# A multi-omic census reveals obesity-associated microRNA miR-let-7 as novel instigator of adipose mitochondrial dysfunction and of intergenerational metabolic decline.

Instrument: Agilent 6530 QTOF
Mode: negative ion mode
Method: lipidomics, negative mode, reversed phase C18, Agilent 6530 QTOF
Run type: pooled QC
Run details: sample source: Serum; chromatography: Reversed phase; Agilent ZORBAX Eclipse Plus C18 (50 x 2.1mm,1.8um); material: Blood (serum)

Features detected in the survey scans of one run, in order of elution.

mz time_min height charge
150.999 9.66 9.6e2 -
220.995 9.67 1.2e3 -
217.159 9.67 8.2e2 -
225.016 9.68 9.0e2 -
449.000 9.68 1.2e3 -
374.994 9.68 1.8e3 -
155.001 9.68 1.5e3 -
160.974 9.68 1.2e3 -
634.037 9.68 9.8e2 -
291.200 9.68 9.2e2 -
383.172 9.68 8.2e2 -
297.085 9.69 8.7e2 -
305.213 9.69 1.4e3 -
447.035 9.69 1.1e3 -
159.078 9.69 1.0e3 -
223.183 9.69 8.5e2 -
567.007 9.69 8.3e2 -
454.115 9.70 8.4e2 -
197.963 9.70 1.1e3 -
217.164 9.70 8.5e2 -
983.002 9.70 9.1e2 -
441.003 9.70 8.9e2 -
309.176 9.71 8.8e2 -
209.005 9.71 1.7e3 -
253.219 9.71 1.0e3 -
285.181 9.72 1.3e3 -
283.033 9.72 1.6e3 -
256.235 9.72 1.2e3 -
873.025 9.72 1.1e3 -
198.975 9.73 8.9e2 -
499.165 9.73 8.5e2 -
358.999 9.74 1.1e3 -
446.201 9.74 9.2e2 -
101.020 9.75 9.4e2 -
113.072 9.75 1.3e3 -
382.013 9.75 1.6e3 -
546.018 9.75 1.1e3 -
220.995 9.75 1.0e3 -
283.030 9.76 1.5e3 -
155.005 9.76 1.3e3 -
